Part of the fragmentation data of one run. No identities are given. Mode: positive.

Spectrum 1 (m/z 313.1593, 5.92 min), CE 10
high [>30%]: 313.156	313.163 | mid [5-30%]: 79.875	230.854	187.953	159.910	291.250

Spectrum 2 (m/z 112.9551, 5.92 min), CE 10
high [>30%]: 60.072	92.234	72.827

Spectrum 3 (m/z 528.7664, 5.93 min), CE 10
high [>30%]: 528.771 | mid [5-30%]: 430.063	463.247	424.430	495.876	494.272	502.037 | low [<5%]: 128.945	341.959	425.720	484.357	366.188	82.888	341.368	458.843

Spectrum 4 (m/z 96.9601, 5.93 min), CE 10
high [>30%]: 64.957 | mid [5-30%]: 82.580	58.005	86.193	83.522	69.232	73.690	76.387	78.438	85.169	85.412	50.714	58.885	63.321

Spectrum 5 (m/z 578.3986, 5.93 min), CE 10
high [>30%]: 578.403	356.273	338.411 | mid [5-30%]: 570.607	155.140	255.209	274.892	525.411 | low [<5%]: 398.334	130.143	124.111	467.173	133.089	319.766	330.291	61.085	69.916	256.213	292.296	390.008	427.896	433.058	473.159	484.058	136.832	231.967	375.421	432.054

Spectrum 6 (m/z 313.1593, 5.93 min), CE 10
high [>30%]: 117.070	181.061	313.159	140.967 | mid [5-30%]: 68.884	177.209	234.223

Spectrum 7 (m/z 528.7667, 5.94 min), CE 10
high [>30%]: 528.760	214.044	528.774	231.801	519.765	358.010	129.019	243.133	365.272	449.782	109.845 | mid [5-30%]: 490.676	502.057	239.117	280.315	319.184	526.017	79.047	211.773	262.802	422.087	185.042	64.001	142.926	158.142	470.768	178.179	170.895

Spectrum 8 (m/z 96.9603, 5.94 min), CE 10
high [>30%]: 74.700	76.836	64.052	94.309	86.865	51.631	53.605	82.377

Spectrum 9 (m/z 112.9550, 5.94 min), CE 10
high [>30%]: 79.077	82.042	105.006	71.933	59.010	86.976	96.081

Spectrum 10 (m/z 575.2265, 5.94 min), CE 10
high [>30%]: 575.228 | mid [5-30%]: 220.257	560.395	462.510	133.102	477.278	515.210	269.102 | low [<5%]: 518.571	287.116	531.933	476.575	147.105	288.012	560.427	260.950	85.925	158.836	301.220	310.736	454.465	144.855	291.308	506.752

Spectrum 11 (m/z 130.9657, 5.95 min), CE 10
high [>30%]: 77.918	52.947	112.107	129.037	72.018	62.951	102.949

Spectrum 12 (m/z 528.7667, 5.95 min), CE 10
high [>30%]: 528.770 | mid [5-30%]: 491.904	479.133	215.062	78.032	201.095	263.091	118.141	165.910	187.066	483.766	176.195	274.892	278.760	333.372	432.143

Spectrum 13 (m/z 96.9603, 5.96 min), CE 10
high [>30%]: 55.231	57.072	66.369	70.338	81.884	59.464	65.630	80.209

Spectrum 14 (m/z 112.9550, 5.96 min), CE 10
high [>30%]: 56.752	62.650	66.627	69.508	77.303	57.747	92.048	95.050	110.676

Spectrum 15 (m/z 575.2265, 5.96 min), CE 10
high [>30%]: 575.226 | low [<5%]: 329.116	507.870	399.912	541.468	332.738	132.088	401.137	223.949	330.120	126.028	413.166	349.842	269.100	270.101	105.067	466.073	528.670	383.458	539.292	114.022	263.756	319.787	436.487	517.020	518.683	573.183	329.126

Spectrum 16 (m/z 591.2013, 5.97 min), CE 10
high [>30%]: 591.202	220.279 | mid [5-30%]: 392.060	530.835	429.138	564.561	240.987	537.801 | low [<5%]: 64.950	66.931	103.861	414.987	437.439	319.287	561.424

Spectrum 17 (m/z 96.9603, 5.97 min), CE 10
high [>30%]: 78.110	80.845	54.939	65.051	54.458	71.583	76.186

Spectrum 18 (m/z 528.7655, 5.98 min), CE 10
high [>30%]: 173.148 | mid [5-30%]: 447.742	528.764	484.020	156.887	290.057	230.851	105.897	408.779	447.111	157.803	405.345

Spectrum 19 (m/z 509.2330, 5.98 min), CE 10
high [>30%]: 303.190	379.705	339.876	212.050	408.810	333.784	171.106	68.996	351.972	382.069	122.868	342.186	387.194

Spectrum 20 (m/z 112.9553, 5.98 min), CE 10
high [>30%]: 55.166	57.273	56.851	65.411	74.281	69.775	78.560	81.460	91.530

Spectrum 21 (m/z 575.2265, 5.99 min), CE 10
high [>30%]: 575.225 | mid [5-30%]: 329.117	309.190	533.596 | low [<5%]: 472.137	516.460	516.156	347.170	287.105	531.690	261.319	354.407	505.613	506.287	83.034	212.174	248.781	363.737	410.802	483.905

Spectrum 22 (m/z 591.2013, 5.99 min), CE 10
high [>30%]: 591.206	550.412	307.231	502.839	433.887	140.002	166.006	454.995

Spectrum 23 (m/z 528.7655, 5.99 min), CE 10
high [>30%]: 528.771 | mid [5-30%]: 518.761	371.789	471.247	110.974	520.264	274.024	59.915	331.320	340.912	51.964	59.949	84.031	267.767	471.140	108.047	159.806	198.193	246.079	263.167	326.718	452.161	456.715

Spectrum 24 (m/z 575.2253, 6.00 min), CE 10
high [>30%]: 575.227	214.989 | mid [5-30%]: 108.884	104.062	499.801	312.017	67.946	310.238	329.119	422.187	491.028	97.066	501.748	202.056	448.250	561.771	197.198	330.716 | low [<5%]: 98.944	135.119	58.914	117.026	160.945	376.359	467.915	376.776	411.864	289.253

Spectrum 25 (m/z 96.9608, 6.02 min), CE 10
high [>30%]: 69.995	62.042	57.669	63.940	65.577	75.124	79.393	81.457

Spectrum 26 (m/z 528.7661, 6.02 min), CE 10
high [>30%]: 520.772	457.170	345.813	491.201	389.218	187.053	528.761	251.963	448.380	304.692	347.305	415.031

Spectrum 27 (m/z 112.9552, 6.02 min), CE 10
high [>30%]: 65.287	81.116	104.262	55.155	59.211	63.467	72.235

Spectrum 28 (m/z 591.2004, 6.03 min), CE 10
high [>30%]: 591.198	141.089	250.861	479.530	118.954	122.919	128.123	137.968	332.387	558.804 | mid [5-30%]: 516.139

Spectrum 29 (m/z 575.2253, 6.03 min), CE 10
high [>30%]: 559.385	515.498	569.104	124.104	255.207	534.862	330.121	471.072	112.030	286.835 | mid [5-30%]: 459.221	575.232	138.926	477.840	501.071	55.035

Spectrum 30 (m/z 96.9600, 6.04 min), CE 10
high [>30%]: 86.914	88.062	78.905	66.919 | mid [5-30%]: 71.988	65.081	78.956

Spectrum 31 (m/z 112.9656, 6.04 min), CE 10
high [>30%]: 90.299	74.154	68.288	53.179 | mid [5-30%]: 101.660	84.305	71.971	86.306

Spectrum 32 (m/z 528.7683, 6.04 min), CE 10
high [>30%]: 528.761	283.995	331.094	105.066 | mid [5-30%]: 397.758	509.591	457.463	130.858	191.974	202.799	350.906	80.000	222.066	413.106	435.280

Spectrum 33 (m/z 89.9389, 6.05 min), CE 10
high [>30%]: 76.102	69.294	55.237	65.440	60.771	71.762	80.663

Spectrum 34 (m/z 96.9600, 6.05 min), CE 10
high [>30%]: 67.592	91.358	69.210	91.452	76.997	63.306

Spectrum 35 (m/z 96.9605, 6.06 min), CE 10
high [>30%]: 72.059	86.005	68.018	62.963

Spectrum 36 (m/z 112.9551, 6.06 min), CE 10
high [>30%]: 55.453	51.696	58.936	59.497	71.928	65.992	79.498	86.673	91.200	104.778

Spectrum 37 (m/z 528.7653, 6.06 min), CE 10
high [>30%]: 528.772	322.006	528.761 | mid [5-30%]: 445.736	217.092	195.813	310.712	332.698	508.175	133.139	487.033	53.077	75.946	144.054	224.797	476.381	50.987	112.045	114.919	328.395	517.689

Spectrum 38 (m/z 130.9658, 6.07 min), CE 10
high [>30%]: 103.002	105.874	86.046	125.118

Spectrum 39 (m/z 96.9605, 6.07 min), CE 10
high [>30%]: 66.366	63.422	68.172	53.728	79.653	52.124	56.220

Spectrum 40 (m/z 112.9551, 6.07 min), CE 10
high [>30%]: 111.131	87.076	61.940	65.623	76.243	84.409

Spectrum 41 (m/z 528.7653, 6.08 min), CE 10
high [>30%]: 528.765	399.346 | mid [5-30%]: 384.008	449.783	239.906	400.856	406.858	520.261	93.071	134.039	381.156	317.733	445.752	496.051	63.991	241.139	281.096	410.706	126.975	241.801	265.056	274.902	354.217

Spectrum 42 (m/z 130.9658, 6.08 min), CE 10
high [>30%]: 79.660	121.609	66.399	94.052	63.706	81.680	87.051

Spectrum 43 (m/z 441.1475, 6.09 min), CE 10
high [>30%]: 397.148	441.152	355.138	112.992	400.158	140.981	381.785	257.935	389.375	397.162	147.997	98.979 | mid [5-30%]: 241.922	404.860	297.016	124.992	356.685	313.912	324.765	362.177	138.969	378.907	131.133	187.923	191.167	196.841	219.068	357.933

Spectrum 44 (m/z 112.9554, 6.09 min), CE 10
high [>30%]: 84.835	93.946

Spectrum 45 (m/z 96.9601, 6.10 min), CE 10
high [>30%]: 76.508	62.242	69.190	78.549	86.136	54.493	69.591	73.489

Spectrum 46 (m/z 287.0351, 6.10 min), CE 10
high [>30%]: 177.066	220.880	249.030	110.979	224.800	85.046	116.869	167.150	171.856	177.120	212.056	242.298	250.951	99.951	114.004	226.131	226.251

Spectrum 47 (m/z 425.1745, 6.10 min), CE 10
high [>30%]: 425.174	287.036	289.051 | mid [5-30%]: 290.051	245.061	405.954 | low [<5%]: 381.188	246.065	288.037	305.314	339.179	214.912	278.093	309.806	243.047	381.180	356.007	289.108	64.930	247.045	289.873	54.978	328.918	68.993	185.991	300.771	324.986	381.300

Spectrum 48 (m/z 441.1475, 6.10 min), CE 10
high [>30%]: 441.148	355.138	397.144 | mid [5-30%]: 140.984	156.887	100.977	294.809	247.015	401.146	393.717	395.025	75.992	122.907	60.048	280.954	338.238	339.873	72.921	98.064	108.019	164.082	332.323	409.766	413.883

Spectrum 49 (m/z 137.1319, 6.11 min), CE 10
high [>30%]: 98.960	96.961	124.106	127.899	58.024	88.886

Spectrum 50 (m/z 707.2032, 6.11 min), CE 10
high [>30%]: 356.146	184.968	457.180	202.013	467.062	707.211	527.604	355.139	462.964	647.173	112.993	441.145	201.006	707.194	198.990	98.975	398.151	285.025	489.976	277.103	164.984	593.939 | mid [5-30%]: 432.981	567.144	618.053	213.008	306.200	306.220

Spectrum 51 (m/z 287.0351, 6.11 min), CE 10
high [>30%]: 158.994	207.912	216.886	245.101	188.862	177.058	171.075	171.980	128.042	133.976	248.870	269.074	174.857	173.792	263.011

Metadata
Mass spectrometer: Waters SYNAPT G2-S
